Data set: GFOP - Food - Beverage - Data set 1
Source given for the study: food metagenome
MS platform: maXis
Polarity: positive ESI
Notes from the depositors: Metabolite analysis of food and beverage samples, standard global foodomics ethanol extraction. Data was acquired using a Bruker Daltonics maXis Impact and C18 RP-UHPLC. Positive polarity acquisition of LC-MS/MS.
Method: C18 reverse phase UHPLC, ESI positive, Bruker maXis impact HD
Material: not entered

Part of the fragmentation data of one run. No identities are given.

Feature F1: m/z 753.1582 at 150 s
mz: 163.0383 | intensity: 5
mz: 377.0862 | intensity: 10
mz: 399.0641 | intensity: 100
mz: 400.0698 | intensity: 19
mz: 622.0425 | intensity: 11

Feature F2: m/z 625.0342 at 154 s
mz: 393.9694 | intensity: 3
mz: 455.9878 | intensity: 2
mz: 475.9938 | intensity: 3
mz: 477.9886 | intensity: 4
mz: 540.0055 | intensity: 12
mz: 558.0163 | intensity: 4
mz: 622.0286 | intensity: 100
mz: 623.0317 | intensity: 18

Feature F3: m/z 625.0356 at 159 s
mz: 393.9704 | intensity: 3
mz: 455.9862 | intensity: 2
mz: 475.9939 | intensity: 2
mz: 477.9895 | intensity: 4
mz: 540.0054 | intensity: 12
mz: 558.0174 | intensity: 3
mz: 622.0286 | intensity: 100
mz: 623.0315 | intensity: 18

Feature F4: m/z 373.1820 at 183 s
mz: 123.0772 | intensity: 4
mz: 145.0280 | intensity: 8
mz: 163.0387 | intensity: 10
mz: 177.0529 | intensity: 12
mz: 371.1724 | intensity: 4
mz: 373.1813 | intensity: 100

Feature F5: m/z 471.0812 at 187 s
mz: 143.0022 | intensity: 8
mz: 164.9844 | intensity: 100
mz: 165.9869 | intensity: 12
mz: 182.9954 | intensity: 48
mz: 201.0048 | intensity: 25
mz: 219.0123 | intensity: 13
mz: 225.0061 | intensity: 10
mz: 243.0152 | intensity: 17
mz: 267.1181 | intensity: 9
mz: 269.0309 | intensity: 10
mz: 309.0247 | intensity: 15
mz: 310.0356 | intensity: 9
mz: 327.0377 | intensity: 32
mz: 351.0358 | intensity: 44

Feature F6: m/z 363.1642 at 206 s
mz: 81.0334 | intensity: 3
mz: 95.0850 | intensity: 3
mz: 109.0268 | intensity: 7
mz: 109.0999 | intensity: 32
mz: 110.1022 | intensity: 3
mz: 119.0831 | intensity: 3
mz: 125.0585 | intensity: 3
mz: 137.0943 | intensity: 100
mz: 138.0960 | intensity: 6
mz: 149.0217 | intensity: 2
mz: 155.1051 | intensity: 9
mz: 165.0890 | intensity: 28
mz: 166.0948 | intensity: 2
mz: 183.1008 | intensity: 5

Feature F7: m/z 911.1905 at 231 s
mz: 287.0538 | intensity: 100
mz: 288.0570 | intensity: 16
mz: 289.0580 | intensity: 2
mz: 449.1071 | intensity: 24
mz: 450.1110 | intensity: 6
mz: 463.0859 | intensity: 21
mz: 464.0884 | intensity: 4

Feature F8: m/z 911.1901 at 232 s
mz: 287.0534 | intensity: 100
mz: 288.0577 | intensity: 17
mz: 289.0590 | intensity: 2
mz: 449.1064 | intensity: 21
mz: 450.1113 | intensity: 5
mz: 463.0871 | intensity: 18
mz: 464.0875 | intensity: 6

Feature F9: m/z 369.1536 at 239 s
mz: 85.0262 | intensity: 4
mz: 151.0368 | intensity: 100
mz: 152.0414 | intensity: 10
mz: 153.0412 | intensity: 5
mz: 163.1090 | intensity: 4
mz: 165.0563 | intensity: 7
mz: 190.0911 | intensity: 3
mz: 195.0966 | intensity: 3
mz: 207.0995 | intensity: 52
mz: 208.1034 | intensity: 6
mz: 209.0769 | intensity: 10
mz: 210.0751 | intensity: 3

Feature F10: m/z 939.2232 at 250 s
mz: 301.0700 | intensity: 100
mz: 302.0732 | intensity: 24
mz: 303.0676 | intensity: 6
mz: 463.1204 | intensity: 29
mz: 464.1273 | intensity: 8
mz: 465.1298 | intensity: 3
mz: 469.1131 | intensity: 4
mz: 477.1033 | intensity: 27
mz: 478.1060 | intensity: 6
mz: 479.2089 | intensity: 3

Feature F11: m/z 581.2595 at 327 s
mz: 145.0982 | intensity: 14
mz: 157.0997 | intensity: 27
mz: 158.1049 | intensity: 15
mz: 159.1137 | intensity: 15
mz: 171.1159 | intensity: 12
mz: 182.1081 | intensity: 11
mz: 187.1465 | intensity: 67
mz: 188.1487 | intensity: 12
mz: 197.1311 | intensity: 38
mz: 209.0777 | intensity: 10
mz: 215.1413 | intensity: 100
mz: 216.1443 | intensity: 13
mz: 233.1529 | intensity: 7
mz: 237.1055 | intensity: 10

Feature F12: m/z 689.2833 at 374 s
mz: 123.0397 | intensity: 2
mz: 137.0543 | intensity: 2
mz: 271.1147 | intensity: 2
mz: 437.1974 | intensity: 4
mz: 555.1932 | intensity: 2
mz: 557.2032 | intensity: 2
mz: 657.2527 | intensity: 3
mz: 658.2619 | intensity: 6
mz: 659.2650 | intensity: 4
mz: 671.2629 | intensity: 2
mz: 674.2603 | intensity: 10
mz: 675.2590 | intensity: 5
mz: 676.2587 | intensity: 2
mz: 689.2823 | intensity: 100

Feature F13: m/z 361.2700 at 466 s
mz: 79.0511 | intensity: 6
mz: 99.0423 | intensity: 8
mz: 111.0419 | intensity: 8
mz: 123.0393 | intensity: 13
mz: 123.0777 | intensity: 10
mz: 137.0954 | intensity: 17
mz: 139.0069 | intensity: 7
mz: 191.0590 | intensity: 5
mz: 197.0791 | intensity: 8
mz: 211.1209 | intensity: 5
mz: 343.1872 | intensity: 6
mz: 361.2701 | intensity: 100

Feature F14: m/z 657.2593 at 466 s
mz: 123.0407 | intensity: 27
mz: 181.0816 | intensity: 12
mz: 197.0756 | intensity: 21
mz: 209.0755 | intensity: 9
mz: 237.1097 | intensity: 8
mz: 323.1444 | intensity: 12
mz: 569.2368 | intensity: 44
mz: 570.2424 | intensity: 10
mz: 571.2209 | intensity: 8
mz: 597.2344 | intensity: 100
mz: 598.2390 | intensity: 56
mz: 599.2367 | intensity: 16
mz: 629.2649 | intensity: 8
mz: 657.2582 | intensity: 27

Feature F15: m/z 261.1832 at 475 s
mz: 79.0526 | intensity: 18
mz: 81.0685 | intensity: 19
mz: 91.0529 | intensity: 38
mz: 93.0685 | intensity: 34
mz: 95.0843 | intensity: 7
mz: 105.0683 | intensity: 100
mz: 106.0722 | intensity: 14
mz: 107.0831 | intensity: 11
mz: 117.0687 | intensity: 18
mz: 119.0836 | intensity: 89
mz: 131.0832 | intensity: 14
mz: 132.0912 | intensity: 7
mz: 133.0996 | intensity: 33
mz: 161.1303 | intensity: 63

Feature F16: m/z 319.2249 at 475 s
mz: 105.0684 | intensity: 14
mz: 107.0837 | intensity: 22
mz: 119.0842 | intensity: 38
mz: 121.0994 | intensity: 22
mz: 133.0984 | intensity: 17
mz: 135.0778 | intensity: 31
mz: 135.1145 | intensity: 15
mz: 145.1001 | intensity: 23
mz: 149.1309 | intensity: 15
mz: 159.1158 | intensity: 48
mz: 161.1313 | intensity: 77
mz: 163.1455 | intensity: 24
mz: 201.1607 | intensity: 23
mz: 219.1730 | intensity: 100

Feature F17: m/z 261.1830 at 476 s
mz: 79.0528 | intensity: 18
mz: 81.0677 | intensity: 28
mz: 91.0529 | intensity: 32
mz: 93.0674 | intensity: 22
mz: 105.0443 | intensity: 7
mz: 105.0682 | intensity: 100
mz: 107.0832 | intensity: 9
mz: 117.0679 | intensity: 19
mz: 119.0835 | intensity: 90
mz: 120.0878 | intensity: 12
mz: 131.0836 | intensity: 8
mz: 133.1002 | intensity: 23
mz: 159.1134 | intensity: 11
mz: 161.1304 | intensity: 25

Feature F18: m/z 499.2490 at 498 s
mz: 123.0410 | intensity: 34
mz: 123.0772 | intensity: 13
mz: 137.0547 | intensity: 15
mz: 181.0821 | intensity: 17
mz: 193.0826 | intensity: 17
mz: 197.0770 | intensity: 18
mz: 209.0765 | intensity: 19
mz: 237.1073 | intensity: 14
mz: 251.1227 | intensity: 13
mz: 267.1172 | intensity: 14
mz: 295.1146 | intensity: 13
mz: 295.1509 | intensity: 14
mz: 441.2171 | intensity: 17
mz: 497.2809 | intensity: 100

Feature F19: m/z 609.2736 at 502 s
mz: 123.0399 | intensity: 25
mz: 137.0567 | intensity: 13
mz: 193.0813 | intensity: 9
mz: 209.0810 | intensity: 10
mz: 237.1096 | intensity: 11
mz: 251.1240 | intensity: 8
mz: 295.1506 | intensity: 10
mz: 311.1436 | intensity: 9
mz: 531.2330 | intensity: 18
mz: 549.2491 | intensity: 15
mz: 550.2584 | intensity: 10
mz: 559.2356 | intensity: 14
mz: 591.2621 | intensity: 24
mz: 609.2694 | intensity: 100

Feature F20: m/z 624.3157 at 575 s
mz: 460.2242 | intensity: 2
mz: 461.2324 | intensity: 3
mz: 477.9886 | intensity: 2
mz: 533.2545 | intensity: 2
mz: 540.0057 | intensity: 6
mz: 561.2862 | intensity: 28
mz: 562.2896 | intensity: 13
mz: 563.2932 | intensity: 3
mz: 593.2768 | intensity: 4
mz: 621.3072 | intensity: 100
mz: 622.0287 | intensity: 50
mz: 622.3106 | intensity: 53

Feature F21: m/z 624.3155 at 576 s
mz: 460.2254 | intensity: 2
mz: 461.2322 | intensity: 3
mz: 475.9933 | intensity: 2
mz: 477.9886 | intensity: 4
mz: 533.2551 | intensity: 2
mz: 540.0052 | intensity: 11
mz: 558.0180 | intensity: 3
mz: 561.2861 | intensity: 26
mz: 562.2892 | intensity: 12
mz: 563.2923 | intensity: 3
mz: 593.2769 | intensity: 3
mz: 621.3079 | intensity: 82
mz: 622.0289 | intensity: 100
mz: 622.3112 | intensity: 43

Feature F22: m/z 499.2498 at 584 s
mz: 123.0395 | intensity: 100
mz: 137.0566 | intensity: 30
mz: 179.0669 | intensity: 30
mz: 181.0816 | intensity: 29
mz: 193.0808 | intensity: 27
mz: 195.0953 | intensity: 30
mz: 197.0769 | intensity: 31
mz: 235.1294 | intensity: 22
mz: 237.1073 | intensity: 43
mz: 251.1248 | intensity: 34
mz: 253.1030 | intensity: 37
mz: 267.1187 | intensity: 21
mz: 293.1365 | intensity: 30
mz: 309.1635 | intensity: 24

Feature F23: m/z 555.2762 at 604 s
mz: 123.0408 | intensity: 100
mz: 137.0554 | intensity: 30
mz: 181.0808 | intensity: 27
mz: 193.0821 | intensity: 26
mz: 195.0976 | intensity: 40
mz: 209.0764 | intensity: 46
mz: 235.1283 | intensity: 29
mz: 237.1089 | intensity: 43
mz: 251.1239 | intensity: 27
mz: 253.1032 | intensity: 26
mz: 267.1193 | intensity: 24
mz: 295.1503 | intensity: 41
mz: 311.1459 | intensity: 45
mz: 555.2743 | intensity: 27

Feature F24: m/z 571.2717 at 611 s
mz: 123.0397 | intensity: 100
mz: 137.0556 | intensity: 55
mz: 179.0653 | intensity: 40
mz: 181.0818 | intensity: 43
mz: 193.0799 | intensity: 30
mz: 197.0764 | intensity: 56
mz: 209.0769 | intensity: 45
mz: 223.0914 | intensity: 35
mz: 237.1092 | intensity: 61
mz: 253.1052 | intensity: 25
mz: 279.1206 | intensity: 25
mz: 295.1513 | intensity: 38
mz: 311.1415 | intensity: 35
mz: 323.1457 | intensity: 30

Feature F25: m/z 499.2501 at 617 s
mz: 121.0616 | intensity: 31
mz: 123.0403 | intensity: 100
mz: 137.0558 | intensity: 50
mz: 179.0655 | intensity: 30
mz: 181.0828 | intensity: 29
mz: 193.0819 | intensity: 36
mz: 195.0975 | intensity: 41
mz: 209.0760 | intensity: 43
mz: 223.0948 | intensity: 31
mz: 235.1282 | intensity: 24
mz: 237.1074 | intensity: 69
mz: 267.1186 | intensity: 35
mz: 295.1475 | intensity: 32
mz: 499.2545 | intensity: 26

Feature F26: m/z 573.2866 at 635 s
mz: 123.0401 | intensity: 100
mz: 123.0793 | intensity: 38
mz: 137.0556 | intensity: 43
mz: 181.0822 | intensity: 65
mz: 193.0801 | intensity: 32
mz: 195.0971 | intensity: 34
mz: 197.0766 | intensity: 80
mz: 209.0788 | intensity: 45
mz: 237.1096 | intensity: 57
mz: 251.1261 | intensity: 28
mz: 267.1190 | intensity: 35
mz: 295.1484 | intensity: 35
mz: 311.1435 | intensity: 34
mz: 329.1546 | intensity: 45

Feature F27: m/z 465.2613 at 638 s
mz: 123.0393 | intensity: 15
mz: 193.0806 | intensity: 11
mz: 210.1016 | intensity: 37
mz: 211.1075 | intensity: 11
mz: 212.1161 | intensity: 10
mz: 223.0937 | intensity: 11
mz: 235.1276 | intensity: 9
mz: 254.1510 | intensity: 15
mz: 277.1441 | intensity: 9
mz: 303.1470 | intensity: 10
mz: 407.1881 | intensity: 11
mz: 408.1917 | intensity: 17
mz: 463.2270 | intensity: 9
mz: 465.2626 | intensity: 100

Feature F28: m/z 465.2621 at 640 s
mz: 109.0988 | intensity: 7
mz: 123.0391 | intensity: 15
mz: 193.0814 | intensity: 8
mz: 209.0780 | intensity: 7
mz: 210.1008 | intensity: 37
mz: 211.1067 | intensity: 17
mz: 212.1168 | intensity: 11
mz: 237.1089 | intensity: 13
mz: 254.1527 | intensity: 17
mz: 303.1470 | intensity: 9
mz: 407.1915 | intensity: 6
mz: 408.1956 | intensity: 19
mz: 463.2686 | intensity: 7
mz: 465.2640 | intensity: 100

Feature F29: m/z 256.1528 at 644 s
mz: 95.0843 | intensity: 13
mz: 97.0623 | intensity: 14
mz: 99.0421 | intensity: 9
mz: 107.0842 | intensity: 8
mz: 109.0992 | intensity: 19
mz: 111.0794 | intensity: 8
mz: 121.0995 | intensity: 8
mz: 123.0783 | intensity: 25
mz: 137.0941 | intensity: 100
mz: 139.0739 | intensity: 23
mz: 179.1050 | intensity: 23
mz: 179.1404 | intensity: 8
mz: 180.1021 | intensity: 8
mz: 256.1562 | intensity: 8

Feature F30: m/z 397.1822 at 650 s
mz: 107.0842 | intensity: 16
mz: 109.0991 | intensity: 20
mz: 113.0574 | intensity: 16
mz: 121.0610 | intensity: 22
mz: 123.0393 | intensity: 33
mz: 123.0791 | intensity: 61
mz: 137.0949 | intensity: 23
mz: 179.0653 | intensity: 22
mz: 193.0775 | intensity: 19
mz: 209.0757 | intensity: 100
mz: 223.0923 | intensity: 21
mz: 237.1099 | intensity: 27
mz: 267.1173 | intensity: 32
mz: 395.2009 | intensity: 21

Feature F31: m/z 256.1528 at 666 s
mz: 95.0838 | intensity: 10
mz: 97.0619 | intensity: 8
mz: 99.0413 | intensity: 8
mz: 105.0681 | intensity: 7
mz: 109.0998 | intensity: 25
mz: 111.0792 | intensity: 7
mz: 119.0843 | intensity: 7
mz: 122.0697 | intensity: 10
mz: 123.0776 | intensity: 20
mz: 137.0945 | intensity: 100
mz: 138.0985 | intensity: 11
mz: 139.0732 | intensity: 22
mz: 149.0940 | intensity: 11
mz: 179.1048 | intensity: 16

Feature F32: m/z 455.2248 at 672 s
mz: 121.0617 | intensity: 29
mz: 123.0397 | intensity: 100
mz: 123.0792 | intensity: 58
mz: 137.0550 | intensity: 56
mz: 179.0643 | intensity: 31
mz: 181.0815 | intensity: 24
mz: 193.0816 | intensity: 54
mz: 195.0964 | intensity: 28
mz: 209.0778 | intensity: 61
mz: 223.0926 | intensity: 37
mz: 237.1085 | intensity: 53
mz: 267.1164 | intensity: 31
mz: 295.1512 | intensity: 33
mz: 455.2227 | intensity: 30

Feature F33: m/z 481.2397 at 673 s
mz: 123.0397 | intensity: 28
mz: 123.0796 | intensity: 15
mz: 179.0652 | intensity: 20
mz: 181.0830 | intensity: 14
mz: 193.0818 | intensity: 20
mz: 195.0991 | intensity: 11
mz: 224.1156 | intensity: 21
mz: 225.1233 | intensity: 25
mz: 237.1065 | intensity: 31
mz: 251.1225 | intensity: 12
mz: 293.1380 | intensity: 11
mz: 295.1499 | intensity: 11
mz: 351.1751 | intensity: 10
mz: 479.2775 | intensity: 100

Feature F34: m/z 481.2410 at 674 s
mz: 123.0391 | intensity: 33
mz: 123.0780 | intensity: 24
mz: 179.0649 | intensity: 22
mz: 181.0822 | intensity: 20
mz: 195.0965 | intensity: 22
mz: 209.0777 | intensity: 21
mz: 224.1170 | intensity: 54
mz: 225.1225 | intensity: 39
mz: 235.1261 | intensity: 19
mz: 237.1096 | intensity: 40
mz: 254.1534 | intensity: 19
mz: 277.1374 | intensity: 22
mz: 479.2788 | intensity: 100
mz: 481.2361 | intensity: 24

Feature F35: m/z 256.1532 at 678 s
mz: 95.0832 | intensity: 11
mz: 97.0611 | intensity: 9
mz: 99.0431 | intensity: 7
mz: 109.0634 | intensity: 7
mz: 109.0989 | intensity: 23
mz: 119.0832 | intensity: 11
mz: 123.0795 | intensity: 12
mz: 137.0944 | intensity: 100
mz: 138.0944 | intensity: 9
mz: 139.0732 | intensity: 30
mz: 149.0937 | intensity: 7
mz: 151.1089 | intensity: 9
mz: 159.0782 | intensity: 6
mz: 179.1040 | intensity: 16

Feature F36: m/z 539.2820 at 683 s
mz: 97.0635 | intensity: 16
mz: 123.0388 | intensity: 27
mz: 123.0784 | intensity: 19
mz: 137.0577 | intensity: 18
mz: 181.0825 | intensity: 21
mz: 193.0816 | intensity: 15
mz: 197.0754 | intensity: 21
mz: 209.0769 | intensity: 22
mz: 223.0925 | intensity: 17
mz: 237.1075 | intensity: 32
mz: 267.1203 | intensity: 20
mz: 282.2784 | intensity: 100
mz: 283.2816 | intensity: 23
mz: 295.1494 | intensity: 19

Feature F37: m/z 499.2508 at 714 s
mz: 123.0397 | intensity: 100
mz: 123.0785 | intensity: 23
mz: 137.0552 | intensity: 33
mz: 177.0872 | intensity: 20
mz: 179.0666 | intensity: 22
mz: 179.1033 | intensity: 26
mz: 181.0829 | intensity: 41
mz: 193.0826 | intensity: 27
mz: 195.0959 | intensity: 36
mz: 209.0778 | intensity: 26
mz: 237.1084 | intensity: 61
mz: 253.1023 | intensity: 26
mz: 267.1202 | intensity: 28
mz: 497.2387 | intensity: 23

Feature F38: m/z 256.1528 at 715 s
mz: 95.0843 | intensity: 18
mz: 97.0631 | intensity: 8
mz: 100.0726 | intensity: 8
mz: 109.0994 | intensity: 29
mz: 111.0781 | intensity: 11
mz: 121.0616 | intensity: 8
mz: 121.1000 | intensity: 11
mz: 122.0719 | intensity: 13
mz: 123.0790 | intensity: 12
mz: 137.0940 | intensity: 100
mz: 138.0958 | intensity: 12
mz: 139.0742 | intensity: 23
mz: 149.0942 | intensity: 9
mz: 179.1052 | intensity: 11

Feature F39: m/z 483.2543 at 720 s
mz: 121.0618 | intensity: 29
mz: 123.0400 | intensity: 100
mz: 123.0796 | intensity: 28
mz: 137.0568 | intensity: 30
mz: 179.0663 | intensity: 41
mz: 181.0814 | intensity: 39
mz: 193.0810 | intensity: 40
mz: 195.0987 | intensity: 38
mz: 209.0782 | intensity: 42
mz: 235.1307 | intensity: 29
mz: 237.1084 | intensity: 74
mz: 251.1226 | intensity: 28
mz: 295.1511 | intensity: 34
mz: 481.2748 | intensity: 27

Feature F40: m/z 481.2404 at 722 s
mz: 123.0402 | intensity: 62
mz: 137.0556 | intensity: 26
mz: 179.0658 | intensity: 38
mz: 181.0829 | intensity: 33
mz: 193.0798 | intensity: 43
mz: 195.0988 | intensity: 31
mz: 209.0760 | intensity: 30
mz: 221.1124 | intensity: 38
mz: 223.0912 | intensity: 27
mz: 235.1299 | intensity: 37
mz: 237.1074 | intensity: 100
mz: 293.1389 | intensity: 24
mz: 295.1510 | intensity: 33
mz: 479.2707 | intensity: 55

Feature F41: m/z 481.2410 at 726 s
mz: 123.0389 | intensity: 100
mz: 177.0883 | intensity: 26
mz: 179.0666 | intensity: 53
mz: 181.0810 | intensity: 30
mz: 193.0809 | intensity: 35
mz: 195.0968 | intensity: 37
mz: 209.0764 | intensity: 29
mz: 223.0898 | intensity: 32
mz: 235.1264 | intensity: 35
mz: 237.1088 | intensity: 77
mz: 251.1233 | intensity: 35
mz: 295.1476 | intensity: 41
mz: 351.1796 | intensity: 37
mz: 479.2707 | intensity: 38

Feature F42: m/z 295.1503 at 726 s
mz: 123.0402 | intensity: 20
mz: 123.0785 | intensity: 8
mz: 137.0541 | intensity: 7
mz: 153.0939 | intensity: 7
mz: 179.0673 | intensity: 94
mz: 180.0698 | intensity: 7
mz: 195.0966 | intensity: 16
mz: 223.0956 | intensity: 7
mz: 235.0946 | intensity: 23
mz: 237.1080 | intensity: 100
mz: 238.1093 | intensity: 11
mz: 293.1337 | intensity: 14
mz: 293.1694 | intensity: 11
mz: 295.1501 | intensity: 14

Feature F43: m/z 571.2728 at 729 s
mz: 123.0396 | intensity: 100
mz: 137.0553 | intensity: 57
mz: 181.0811 | intensity: 59
mz: 197.0756 | intensity: 72
mz: 209.0766 | intensity: 68
mz: 235.1292 | intensity: 36
mz: 237.1065 | intensity: 38
mz: 251.1255 | intensity: 37
mz: 253.1023 | intensity: 46
mz: 267.1197 | intensity: 37
mz: 295.1505 | intensity: 48
mz: 309.1666 | intensity: 41
mz: 311.1451 | intensity: 57
mz: 329.1576 | intensity: 73

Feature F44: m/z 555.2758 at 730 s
mz: 123.0400 | intensity: 100
mz: 137.0546 | intensity: 58
mz: 179.0674 | intensity: 42
mz: 181.0816 | intensity: 72
mz: 195.0983 | intensity: 74
mz: 197.0783 | intensity: 48
mz: 209.0769 | intensity: 76
mz: 223.0921 | intensity: 37
mz: 235.1303 | intensity: 38
mz: 237.1071 | intensity: 92
mz: 251.1229 | intensity: 42
mz: 295.1143 | intensity: 39
mz: 295.1506 | intensity: 47
mz: 311.1478 | intensity: 53

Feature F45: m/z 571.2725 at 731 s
mz: 123.0402 | intensity: 100
mz: 137.0547 | intensity: 65
mz: 179.0659 | intensity: 34
mz: 181.0818 | intensity: 42
mz: 193.0815 | intensity: 46
mz: 197.0768 | intensity: 56
mz: 209.0782 | intensity: 58
mz: 211.0921 | intensity: 28
mz: 237.1084 | intensity: 48
mz: 251.1249 | intensity: 38
mz: 253.1036 | intensity: 29
mz: 267.1188 | intensity: 36
mz: 311.1457 | intensity: 40
mz: 329.1561 | intensity: 52

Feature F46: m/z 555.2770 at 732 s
mz: 123.0394 | intensity: 100
mz: 137.0548 | intensity: 47
mz: 179.0663 | intensity: 39
mz: 181.0812 | intensity: 81
mz: 193.0818 | intensity: 41
mz: 195.0970 | intensity: 56
mz: 209.0777 | intensity: 47
mz: 235.1265 | intensity: 31
mz: 237.1090 | intensity: 83
mz: 251.1239 | intensity: 51
mz: 295.1132 | intensity: 43
mz: 295.1502 | intensity: 44
mz: 311.1446 | intensity: 41
mz: 555.2795 | intensity: 34

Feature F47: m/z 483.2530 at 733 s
mz: 121.0602 | intensity: 35
mz: 123.0404 | intensity: 100
mz: 137.0551 | intensity: 37
mz: 179.0662 | intensity: 30
mz: 193.0824 | intensity: 40
mz: 195.0965 | intensity: 53
mz: 197.0772 | intensity: 34
mz: 209.0764 | intensity: 75
mz: 223.0911 | intensity: 41
mz: 237.1084 | intensity: 83
mz: 251.1248 | intensity: 32
mz: 295.1489 | intensity: 36
mz: 481.2731 | intensity: 32
mz: 483.2539 | intensity: 31

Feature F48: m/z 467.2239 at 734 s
mz: 123.0399 | intensity: 100
mz: 137.0567 | intensity: 37
mz: 179.0660 | intensity: 32
mz: 181.0829 | intensity: 31
mz: 193.0803 | intensity: 44
mz: 195.0974 | intensity: 29
mz: 209.0774 | intensity: 65
mz: 221.1136 | intensity: 34
mz: 223.0916 | intensity: 40
mz: 235.1292 | intensity: 30
mz: 237.1086 | intensity: 62
mz: 267.1178 | intensity: 42
mz: 279.1183 | intensity: 27
mz: 465.2337 | intensity: 55

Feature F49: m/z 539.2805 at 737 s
mz: 123.0403 | intensity: 90
mz: 179.0657 | intensity: 46
mz: 181.0816 | intensity: 45
mz: 193.0806 | intensity: 49
mz: 195.0969 | intensity: 48
mz: 197.0757 | intensity: 52
mz: 209.0765 | intensity: 54
mz: 237.1087 | intensity: 57
mz: 251.1235 | intensity: 43
mz: 279.1192 | intensity: 43
mz: 282.2769 | intensity: 100
mz: 293.1349 | intensity: 48
mz: 295.1494 | intensity: 56
mz: 537.2603 | intensity: 45

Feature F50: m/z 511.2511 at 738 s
mz: 121.0605 | intensity: 42
mz: 123.0408 | intensity: 100
mz: 137.0548 | intensity: 49
mz: 181.0807 | intensity: 46
mz: 193.0819 | intensity: 40
mz: 195.0965 | intensity: 33
mz: 207.0972 | intensity: 31
mz: 209.0759 | intensity: 65
mz: 223.0932 | intensity: 41
mz: 237.1086 | intensity: 79
mz: 251.1233 | intensity: 57
mz: 267.1167 | intensity: 50
mz: 295.1507 | intensity: 38
mz: 509.2587 | intensity: 30

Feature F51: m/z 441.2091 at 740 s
mz: 121.0599 | intensity: 26
mz: 123.0395 | intensity: 100
mz: 137.0567 | intensity: 33
mz: 177.0859 | intensity: 24
mz: 179.0676 | intensity: 44
mz: 181.0832 | intensity: 24
mz: 193.0813 | intensity: 52
mz: 197.0780 | intensity: 33
mz: 209.0768 | intensity: 63
mz: 235.1292 | intensity: 31
mz: 237.1073 | intensity: 79
mz: 251.1245 | intensity: 31
mz: 295.1496 | intensity: 31
mz: 439.2251 | intensity: 30

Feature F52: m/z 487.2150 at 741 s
mz: 123.0405 | intensity: 68
mz: 137.0556 | intensity: 46
mz: 181.0822 | intensity: 32
mz: 193.0824 | intensity: 30
mz: 195.0951 | intensity: 20
mz: 197.0774 | intensity: 36
mz: 209.0768 | intensity: 100
mz: 223.0923 | intensity: 23
mz: 235.1288 | intensity: 19
mz: 255.1200 | intensity: 18
mz: 267.1170 | intensity: 28
mz: 281.1340 | intensity: 18
mz: 283.1122 | intensity: 25
mz: 297.1334 | intensity: 23

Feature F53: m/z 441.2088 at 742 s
mz: 121.0605 | intensity: 28
mz: 123.0405 | intensity: 100
mz: 137.0554 | intensity: 35
mz: 179.0646 | intensity: 40
mz: 193.0809 | intensity: 34
mz: 195.0966 | intensity: 45
mz: 197.0756 | intensity: 49
mz: 209.0756 | intensity: 63
mz: 223.0918 | intensity: 42
mz: 237.1075 | intensity: 69
mz: 251.1238 | intensity: 33
mz: 267.1187 | intensity: 29
mz: 283.1137 | intensity: 29
mz: 295.1517 | intensity: 37

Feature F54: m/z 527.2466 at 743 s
mz: 123.0402 | intensity: 100
mz: 137.0556 | intensity: 35
mz: 179.0664 | intensity: 33
mz: 181.0813 | intensity: 56
mz: 195.0962 | intensity: 30
mz: 197.0764 | intensity: 51
mz: 209.0780 | intensity: 71
mz: 221.1132 | intensity: 30
mz: 223.0907 | intensity: 32
mz: 225.0702 | intensity: 26
mz: 237.1089 | intensity: 54
mz: 265.1064 | intensity: 32
mz: 267.1209 | intensity: 82
mz: 283.1133 | intensity: 37

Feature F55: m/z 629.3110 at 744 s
mz: 123.0399 | intensity: 100
mz: 181.0833 | intensity: 57
mz: 193.0809 | intensity: 38
mz: 195.0963 | intensity: 44
mz: 197.0765 | intensity: 70
mz: 209.0775 | intensity: 83
mz: 237.1086 | intensity: 58
mz: 295.1516 | intensity: 40
mz: 311.1448 | intensity: 55
mz: 323.1438 | intensity: 58
mz: 327.1391 | intensity: 47
mz: 329.1560 | intensity: 76
mz: 341.1569 | intensity: 46
mz: 629.3133 | intensity: 40

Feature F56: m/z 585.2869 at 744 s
mz: 123.0395 | intensity: 100
mz: 137.0554 | intensity: 44
mz: 181.0810 | intensity: 55
mz: 193.0800 | intensity: 41
mz: 197.0768 | intensity: 51
mz: 209.0775 | intensity: 66
mz: 237.1084 | intensity: 56
mz: 267.1187 | intensity: 45
mz: 283.1122 | intensity: 37
mz: 295.1135 | intensity: 45
mz: 295.1513 | intensity: 38
mz: 311.1457 | intensity: 59
mz: 323.1441 | intensity: 43
mz: 329.1561 | intensity: 62

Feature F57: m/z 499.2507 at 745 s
mz: 123.0401 | intensity: 100
mz: 137.0552 | intensity: 64
mz: 179.0659 | intensity: 59
mz: 181.0817 | intensity: 57
mz: 193.0814 | intensity: 37
mz: 195.0979 | intensity: 50
mz: 197.0769 | intensity: 51
mz: 209.0758 | intensity: 55
mz: 223.0928 | intensity: 49
mz: 235.1292 | intensity: 53
mz: 237.1082 | intensity: 90
mz: 251.1232 | intensity: 32
mz: 267.1184 | intensity: 38
mz: 295.1490 | intensity: 47

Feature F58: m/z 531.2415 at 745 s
mz: 123.0401 | intensity: 100
mz: 137.0548 | intensity: 51
mz: 179.0648 | intensity: 34
mz: 181.0824 | intensity: 33
mz: 193.0826 | intensity: 40
mz: 195.0960 | intensity: 29
mz: 197.0768 | intensity: 65
mz: 209.0760 | intensity: 61
mz: 237.1059 | intensity: 46
mz: 255.1174 | intensity: 31
mz: 267.1192 | intensity: 49
mz: 271.1141 | intensity: 37
mz: 295.1506 | intensity: 31
mz: 529.4174 | intensity: 27

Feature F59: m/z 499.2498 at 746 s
mz: 123.0396 | intensity: 100
mz: 137.0558 | intensity: 36
mz: 177.0860 | intensity: 25
mz: 179.0664 | intensity: 30
mz: 181.0818 | intensity: 50
mz: 193.0812 | intensity: 25
mz: 195.0993 | intensity: 30
mz: 197.0768 | intensity: 34
mz: 209.0766 | intensity: 41
mz: 235.1284 | intensity: 26
mz: 237.1085 | intensity: 67
mz: 251.1241 | intensity: 29
mz: 295.1517 | intensity: 37
mz: 311.1453 | intensity: 30

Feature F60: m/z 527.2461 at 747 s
mz: 123.0401 | intensity: 100
mz: 137.0559 | intensity: 52
mz: 181.0799 | intensity: 53
mz: 193.0823 | intensity: 45
mz: 197.0777 | intensity: 58
mz: 209.0765 | intensity: 85
mz: 211.0919 | intensity: 34
mz: 223.0924 | intensity: 50
mz: 237.1078 | intensity: 79
mz: 265.1019 | intensity: 35
mz: 267.1201 | intensity: 63
mz: 281.1329 | intensity: 37
mz: 283.1144 | intensity: 34
mz: 295.1499 | intensity: 43
